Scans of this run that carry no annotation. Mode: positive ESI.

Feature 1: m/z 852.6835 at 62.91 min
trace (<5%): 539.2859,547.5250,564.4784,567.7174,572.2120,660.7291,667.5265,728.9050,729.5320,765.5968,777.6906,809.5946,821.9552,826.6206,831.3646 | minor (5-25%): 669.7571,730.1346,791.6689,808.4883,837.4205 | major (25-60%): 793.7018 | dominant (>60%): 183.9531

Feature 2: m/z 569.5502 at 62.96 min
minor (5-25%): 225.1975,414.3473,415.2078,416.8171,428.9445,430.4147,442.1075,511.3283,526.9303,529.3153,541.2986,552.5530,555.1503,557.0806 | major (25-60%): 229.2292,352.3233,400.3939,457.1642,468.2455,513.4867,560.4771 | dominant (>60%): 551.4372

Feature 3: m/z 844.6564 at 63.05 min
trace (<5%): 390.3250,510.5691,570.3665,588.4731,639.6036,661.6288,686.7145,698.7086,721.4381,742.8303,800.4866,836.0754 | minor (5-25%): 185.0446,186.1203,464.5250,746.9120,798.9791,801.6559,826.6222 | major (25-60%): 659.7308 | dominant (>60%): 184.0578,785.7056

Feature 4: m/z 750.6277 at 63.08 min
trace (<5%): 361.3021,387.3378,392.2492,565.6669,609.5974,626.5977,627.7222,652.5023,653.5490,707.5800,732.7030 | minor (5-25%): 185.9992,364.2586,390.3239 | major (25-60%): 184.9821 | dominant (>60%): 183.9748

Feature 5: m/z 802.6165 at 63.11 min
trace (<5%): 420.3705,578.4330,617.5418,619.6989,662.6815,704.5895,784.6436 | minor (5-25%): 185.0894,186.0677,759.5651 | major (25-60%): 661.6558 | dominant (>60%): 183.9899

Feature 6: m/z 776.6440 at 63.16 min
trace (<5%): 392.4517,593.7783,635.6608,652.7164,688.8422,733.5485,758.7242 | minor (5-25%): 185.9367,591.6273 | major (25-60%): 184.9625 | dominant (>60%): 183.9919

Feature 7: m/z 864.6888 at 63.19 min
trace (<5%): 404.1009,492.4732,497.4124,514.4061,585.4615,608.3813,682.7505,709.8253,741.6139,753.3550,766.7736,777.6741,806.8119,807.5846,841.5039,847.3157,848.1555 | minor (5-25%): 184.0962,804.7430,821.6305 | major (25-60%): 681.6698 | dominant (>60%): 805.5981

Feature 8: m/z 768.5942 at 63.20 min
trace (<5%): 563.7089,574.9755,585.6562,626.3369,708.5850,710.4780,725.6727,750.8063,757.6537 | minor (5-25%): 184.0198,627.6121,670.6694 | dominant (>60%): 709.5903

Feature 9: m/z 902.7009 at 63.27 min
minor (5-25%): 464.4354,492.4199,493.3914,494.3660,519.2607,520.4871,592.5552,707.3556,719.7366,762.5354,815.9390,858.7465,867.4320,884.1433,884.9460,885.7415 | major (25-60%): 708.4293,761.6555,842.5568,859.7091 | dominant (>60%): 183.9866,843.6912

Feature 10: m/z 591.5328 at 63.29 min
minor (5-25%): 123.1082,197.2296,252.2021,281.2701,353.3681,410.2115,422.3162,425.2018,447.4470,457.4068,506.2969,514.4941,531.7504,547.6282 | major (25-60%): 253.2996,291.2755,310.1146,561.5446,563.8289,573.6058,574.6588 | dominant (>60%): 309.1150

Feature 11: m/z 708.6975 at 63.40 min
trace (<5%): 155.9267,194.9378,212.0324,284.8403,294.2812,352.7074,362.8615,446.2703,487.0162,651.4716 | minor (5-25%): 133.0860,146.9817,185.0764,186.0774,495.2675,551.3303,563.5455,581.3666,582.3693,607.3962,667.2396 | dominant (>60%): 184.0729

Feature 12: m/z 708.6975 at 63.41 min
trace (<5%): 456.2613,617.5161,649.4783,662.3973,665.4766 | minor (5-25%): 184.1252,321.3418,440.5410,453.4625,563.6322,581.4533,585.5615,610.5569,648.6371,650.5868,667.1138,672.7507,692.3320 | major (25-60%): 582.4913,663.5044 | dominant (>60%): 690.5746,691.5365

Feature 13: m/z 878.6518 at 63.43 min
trace (<5%): 185.0594,185.9705,451.5500,535.6107,564.6421,591.6848,593.5334,640.3481,735.8390,738.7140,765.5300,780.8291,796.7943,818.4911,820.9270,835.8240,860.8759,869.4607 | minor (5-25%): 695.6582 | major (25-60%): 184.0216,819.7240 | dominant (>60%): 737.7125

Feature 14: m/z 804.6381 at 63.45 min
trace (<5%): 185.0283,186.1175,420.5144,548.7376,664.6731,706.6250,745.5712,761.6215,787.5715 | minor (5-25%): 184.0475,619.6774,661.7609,662.7278,680.6554,786.7365 | dominant (>60%): 663.6879

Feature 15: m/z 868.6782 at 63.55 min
minor (5-25%): 442.3699,478.6530,506.5283,528.3229,546.2880,562.9414,663.8110,678.7296,744.7007,758.2688,775.5975,780.1379,781.8649,806.5253,809.5079,831.9337,832.8558 | major (25-60%): 584.4043,606.5432,810.5676,825.5692 | dominant (>60%): 184.0600

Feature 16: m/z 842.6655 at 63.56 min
minor (5-25%): 185.0910,186.1535,376.4366,449.5244,517.5576,545.5939,559.2120,561.3198,562.2091,646.3538,657.7335,660.7833,683.9745,720.5723,787.3954,808.9210,819.9103 | major (25-60%): 784.5419,814.3837,824.9969,825.9508 | dominant (>60%): 184.0932

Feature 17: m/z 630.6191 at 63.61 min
trace (<5%): 247.2735,262.2413,265.1766,368.4334,600.6280,602.6384,613.7093 | minor (5-25%): 384.4168,612.6530 | dominant (>60%): 264.2551,630.6238

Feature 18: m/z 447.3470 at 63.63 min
trace (<5%): 109.0596,148.9789,201.2544,289.8647,302.2023,303.2480,344.2333,351.0835,368.2231,387.1382,389.0866,389.7274,402.1810,426.3789,430.3096,431.2530,437.8472 | minor (5-25%): 155.0104,429.4416 | major (25-60%): 307.2222 | dominant (>60%): 141.1050,289.2610

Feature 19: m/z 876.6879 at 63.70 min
trace (<5%): 493.5663,620.6277,634.0248,691.5966,736.4056,767.5360,818.5187,858.0594 | minor (5-25%): 492.4389,693.6664,694.6532,733.8230,734.9075,753.8040,789.5494,816.7041,832.7432,858.7344 | major (25-60%): 184.0331,817.6436 | dominant (>60%): 735.7084,833.7056

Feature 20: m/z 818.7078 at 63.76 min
trace (<5%): 104.1070,124.9998,187.0810 | minor (5-25%): 186.0775 | major (25-60%): 185.0768 | dominant (>60%): 184.0731

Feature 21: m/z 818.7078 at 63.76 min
trace (<5%): 187.0324,464.4866,534.6312,537.6449,635.7704,677.6564,731.6801,758.8029,774.7411,775.8588,801.6577 | minor (5-25%): 186.0209,633.7402,720.7009 | major (25-60%): 185.0354,800.7706 | dominant (>60%): 184.0146,759.6206

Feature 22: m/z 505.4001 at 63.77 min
major (25-60%): 446.5412,477.7138 | dominant (>60%): 108.1125,281.3120,301.1320,447.5328,459.4471,467.0310,487.6804,488.3885,501.2794

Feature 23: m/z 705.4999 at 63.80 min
trace (<5%): 185.0763 | minor (5-25%): 184.0730 | major (25-60%): 327.0776,705.5002 | dominant (>60%): 453.2183,579.3588

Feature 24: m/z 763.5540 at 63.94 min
trace (<5%): 104.1065,146.9814,666.4567 | minor (5-25%): 124.9998,186.0772 | major (25-60%): 185.0766 | dominant (>60%): 184.0729

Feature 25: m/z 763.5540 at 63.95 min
minor (5-25%): 185.1419,186.1189,423.7848,499.4461,526.4052,541.5788,546.3550,668.1051,701.8611,704.8817,706.9434,745.7102,746.9988,752.1327,755.6729 | major (25-60%): 617.7762,618.6973,639.5721,666.5942,705.6975 | dominant (>60%): 184.0800,640.6246

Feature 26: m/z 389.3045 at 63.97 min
minor (5-25%): 91.0400,109.1418,133.0509,145.0916,149.0571,159.1283,191.1413,205.1089,215.1688,223.2658,229.0966,347.3728,357.2592,361.3204,374.1702,377.1354 | major (25-60%): 135.0439,292.3587,315.3497,371.3852 | dominant (>60%): 203.1360,297.2165

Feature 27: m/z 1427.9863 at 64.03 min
minor (5-25%): 573.6138,574.4022,791.5322,824.8734,835.8456,844.5731,848.6284,851.5309,856.1693,879.6394,880.6465,924.9078,947.5995,996.4319,1368.8947,1398.3965,1409.1841,1420.0404 | major (25-60%): 828.5387,1373.9468,1376.0822 | dominant (>60%): 1410.0568

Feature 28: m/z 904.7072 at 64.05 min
minor (5-25%): 185.0732,486.0698,618.7019,624.5741,637.5261,641.0614,644.8386,808.6852,831.6410,834.1494,843.9838,846.8278,849.7528,860.7970,867.2644,876.6305,887.2892 | major (25-60%): 721.6667,844.7096,886.5046 | dominant (>60%): 184.0154,845.7079

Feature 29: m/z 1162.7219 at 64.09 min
minor (5-25%): 521.0466,524.2057,559.5330,587.5412,639.5538,640.5811,751.5336,755.5792,811.5044,832.6171,931.1949,1003.8840,1016.4722,1022.8314,1072.8724,1090.6300,1104.7947,1128.0330,1130.8572,1146.0865 | major (25-60%): 1126.5571 | dominant (>60%): 1145.0178

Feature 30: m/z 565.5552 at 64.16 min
trace (<5%): 123.0564,137.0424,151.0579,165.2160,179.1482,193.1861,267.2642 | minor (5-25%): 113.1455,127.0479,141.1164,155.1739,169.1257,183.1071,197.1993,211.2081,257.3091,281.2762,547.5133 | major (25-60%): 253.2153,291.2770,297.2638 | dominant (>60%): 309.2525

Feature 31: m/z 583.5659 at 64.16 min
trace (<5%): 171.1075,219.2203,421.2319,522.9604,523.6144,547.5158,555.9946,562.8948 | minor (5-25%): 313.3606,566.6976 | dominant (>60%): 565.6041

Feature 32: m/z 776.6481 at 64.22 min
trace (<5%): 631.9012 | minor (5-25%): 186.1022,233.1173,269.0978,593.7108,599.7108,733.8416,759.7059 | major (25-60%): 652.5924 | dominant (>60%): 183.9580

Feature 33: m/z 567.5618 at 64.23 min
minor (5-25%): 113.1396,127.0677,141.1237,155.0307,156.1850,170.1870,198.2216,212.1651,240.2109,257.2295,291.3219,299.2012 | major (25-60%): 183.1538,184.2037,197.2093,253.2603,254.2779,292.3546,298.2232 | dominant (>60%): 309.3255,310.3240,311.3030

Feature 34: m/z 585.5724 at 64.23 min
minor (5-25%): 269.2430,309.1866,311.3388,342.2631,376.2437,384.3685,398.2737,444.1863,445.1651,451.2688,484.3029,497.5188,501.4570,514.3101,525.5159,527.4453,529.8641,549.6228 | major (25-60%): 422.3125,540.5781,568.6039 | dominant (>60%): 567.5398

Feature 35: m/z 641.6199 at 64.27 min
minor (5-25%): 355.3272,379.3007,459.2768,476.2464,609.3538 | major (25-60%): 141.1673,155.0603,231.2138,253.2428,262.1630,286.3478,291.2668,297.1791,450.5186,543.4391,556.2631,579.3867,582.4185,585.4511,597.4728 | dominant (>60%): 371.3164,623.8298

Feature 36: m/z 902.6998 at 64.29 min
trace (<5%): 464.3340,492.3535,493.5084,520.4635,550.4194,664.5061,709.4205,718.9067,760.7410,761.8201,841.8561,858.8297,859.7131,866.7692,883.9261,885.6927 | minor (5-25%): 592.5273,719.7502,884.8147 | major (25-60%): 842.6774 | dominant (>60%): 184.0179,843.7172

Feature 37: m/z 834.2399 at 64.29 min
minor (5-25%): 184.0725,222.0853,223.0792,225.0420,239.0946,283.0471,300.0618,301.0585,341.0163,360.0270,361.0255,415.0349,417.0332 | major (25-60%): 149.0446,281.0506,285.0085,299.0611,356.0699,359.0279 | dominant (>60%): 221.0838,355.0694,357.0672

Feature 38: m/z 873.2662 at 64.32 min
trace (<5%): 308.0779,494.4522,546.5348,605.9288,831.1798,856.2577,864.9922 | minor (5-25%): 184.0993,464.4187,493.4904,599.6552,688.7081,689.7662,690.7714,790.6146,791.6470,829.7506,854.7705,855.6515 | major (25-60%): 492.3190 | dominant (>60%): 813.7339,814.7462

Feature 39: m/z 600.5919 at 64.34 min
minor (5-25%): 157.0966,177.2123,203.2073,304.1930,320.3401,321.2666,337.3636,346.2961,387.3674,466.2982,488.5024,508.5519,544.7079,568.0057 | major (25-60%): 164.1155,191.2355,582.4977,583.5720 | dominant (>60%): 263.3200,265.2903,319.3423,527.5142

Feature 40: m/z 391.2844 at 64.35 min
trace (<5%): 294.9707 | minor (5-25%): 111.1092,167.1669,189.1287,195.2465,251.1544,279.2118,301.2542,345.1883,373.3222,386.3454 | dominant (>60%): 294.3362

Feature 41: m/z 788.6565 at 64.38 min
trace (<5%): 281.0220,460.3904,476.3857,477.7103,503.2912,504.3142,669.7629,746.6166,771.1327 | minor (5-25%): 463.2005,464.1115,505.2605,550.4818,580.1040 | major (25-60%): 184.0716,461.2983 | dominant (>60%): 462.1974

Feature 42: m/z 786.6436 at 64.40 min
minor (5-25%): 307.3141,377.2699,442.3423,461.4525,501.1779,503.2076,517.3608,534.4351,557.1061,591.5180,663.6765,669.5804,676.8423,690.0967,730.1256 | major (25-60%): 727.7821,753.5958,769.5322 | dominant (>60%): 183.9703,392.2400,395.3752,768.7046

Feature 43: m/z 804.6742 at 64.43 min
trace (<5%): 166.1156,511.5623,605.7775,619.6980,621.6770,662.8057,663.7463,680.7858,710.6021,745.5959,748.3837,761.6077,768.7761,786.6548 | minor (5-25%): 186.0016,709.4838 | major (25-60%): 185.0159 | dominant (>60%): 184.0358

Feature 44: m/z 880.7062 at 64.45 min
trace (<5%): 552.0460,589.6144,597.5920,695.5825,711.5137,738.6714,752.5145,820.6802,822.7488,837.6100,864.2617,872.0194 | minor (5-25%): 186.0329,697.3918,709.4982,739.7566,798.3445,862.7485,871.3287 | major (25-60%): 185.0184,821.6876 | dominant (>60%): 184.0352

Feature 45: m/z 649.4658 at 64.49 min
trace (<5%): 349.2459,385.3481,537.5106 | minor (5-25%): 348.2400,386.2940,387.2762,592.4874 | major (25-60%): 441.3492,593.4727 | dominant (>60%): 442.3376,443.3166

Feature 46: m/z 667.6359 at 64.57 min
trace (<5%): 119.8800,137.8808,140.0891,171.8640,172.1642,239.1234,283.2611,345.1838,370.7263,376.0946,460.3461,649.4677 | minor (5-25%): 327.1739 | major (25-60%): 667.6434 | dominant (>60%): 311.2940,312.2975

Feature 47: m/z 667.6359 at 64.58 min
trace (<5%): 283.2077,327.2565,356.3283,401.3451,439.2148,552.8246,569.0883,591.3425,597.1818,605.6372,607.3558,609.5499,610.5184,611.5457,631.7876,632.7612,635.3555 | minor (5-25%): 650.7508 | major (25-60%): 649.6638 | dominant (>60%): 311.2576,312.2927,667.6266

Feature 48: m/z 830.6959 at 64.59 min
trace (<5%): 574.5582,645.7322,647.6589,688.6594,787.6543,813.8099 | minor (5-25%): 184.9818,186.0706,771.6881,812.8450 | major (25-60%): 689.6991,830.6852 | dominant (>60%): 184.0099

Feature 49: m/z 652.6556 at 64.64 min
trace (<5%): 297.3588,309.2147,311.1155,592.6244,617.3105,632.8141,636.4548 | minor (5-25%): 635.4999 | dominant (>60%): 634.6686

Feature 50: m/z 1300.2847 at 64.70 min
minor (5-25%): 364.2272,412.3865,619.6843,663.3710,751.7582,761.9358,776.8746,802.7721,817.7786,839.5131,949.7949,1008.1156,1021.7041,1047.9625,1198.9917,1223.8531,1239.9465,1243.1350,1294.0009 | major (25-60%): 1268.9794,1283.3387 | dominant (>60%): 1282.2559

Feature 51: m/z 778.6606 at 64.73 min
trace (<5%): 387.3898,390.3711,523.3954,594.7917,595.6445,710.4993,718.6917,719.6615,735.6400,770.3734 | minor (5-25%): 185.0275,186.0435,392.4053,760.6547 | dominant (>60%): 184.0096,654.6777

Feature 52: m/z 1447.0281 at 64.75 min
minor (5-25%): 602.6174,717.6022,821.7516,843.5521,846.6808,855.7520,873.6422,1163.9436,1176.8906,1387.1753,1389.3708,1399.2614,1401.7959 | major (25-60%): 575.5139,853.5524,871.7148,872.6733,897.5908,1314.9248,1429.5382 | dominant (>60%): 845.5475,854.5394

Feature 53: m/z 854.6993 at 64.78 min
trace (<5%): 209.1465,486.3513,492.4942,532.6866,566.4802,669.6611,765.8945,796.8556,837.9988 | minor (5-25%): 185.0370,186.0457,573.3909,590.8586,671.8577,806.6543,824.7015,826.6403,836.7759,846.0421 | major (25-60%): 713.6997,795.6835 | dominant (>60%): 184.0883

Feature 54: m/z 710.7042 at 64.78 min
minor (5-25%): 342.1104 | major (25-60%): 105.0287,134.9595,166.9863,172.1575,188.0632,264.7827,301.6711,342.8224,362.2374,366.3864,366.6819,454.2461,457.1096,502.4071,531.3804,657.7269 | dominant (>60%): 146.9817,311.2965,694.3547,695.3494

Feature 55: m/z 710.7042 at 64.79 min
minor (5-25%): 311.3687,313.3100,325.3827,395.4055,399.3849,423.5009,424.6700,426.4059,439.4371,467.3525,564.6381,587.5042,634.8527,650.5920,651.4421,665.4127,695.5590 | major (25-60%): 565.7325,652.7003,669.3356 | dominant (>60%): 692.6243,693.5750

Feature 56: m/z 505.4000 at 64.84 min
minor (5-25%): 205.2350,211.2166,423.9579,432.9529,462.4758,488.2796 | major (25-60%): 223.1634,251.2643,253.2906,281.0991,405.2882,445.3116,463.4764 | dominant (>60%): 235.1049,496.2121

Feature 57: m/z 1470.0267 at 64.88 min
trace (<5%): 599.2983,603.5282,743.6754,870.4382,872.5841,880.3346,898.5129,1104.9425,1217.8960,1411.4308,1453.7307 | minor (5-25%): 575.5593,601.7408,851.6046,869.5808,873.5032,881.5642,899.5707 | major (25-60%): 853.4977,879.4869 | dominant (>60%): 871.5316,897.5272

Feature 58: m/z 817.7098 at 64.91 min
trace (<5%): 186.1226,517.3459,553.6900,671.7090,719.7001,747.6993,756.6884,757.7227,760.3314,774.5192 | minor (5-25%): 185.0424,676.6866,758.5188,799.8275 | dominant (>60%): 184.0135

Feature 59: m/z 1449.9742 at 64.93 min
trace (<5%): 573.5347,603.0079,603.7509,831.6017,850.3644,851.5454,857.5172,873.6489,876.5289 | minor (5-25%): 847.5273,877.5670 | major (25-60%): 575.5510,601.5770 | dominant (>60%): 849.5100,875.5378

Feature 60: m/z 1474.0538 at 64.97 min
trace (<5%): 443.3626 | minor (5-25%): 95.0856,118.0779,184.0707,199.8981,233.2636,256.9594,278.9416,296.1871,296.9495,316.9850,370.7384,410.0676,416.6742,540.8939,557.2725,980.1409,1298.2576 | major (25-60%): 599.5035,601.5185 | dominant (>60%): 274.9690

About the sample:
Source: Homo sapiens
Instrument: LTQ Orbitrap Velos
Sample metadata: method: lipidomics LC-MS/MS, positive mode, C18 column, LTQ Orbitrap Velos; material: cultured lung cells, lipid extract; treatment: mock infection; extract: MPLEx chloroform/methanol, organic phase (lipids); time: 7 h; strain: Calu-3
Project: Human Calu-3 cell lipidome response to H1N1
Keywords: omics, lipidomics, H7N9
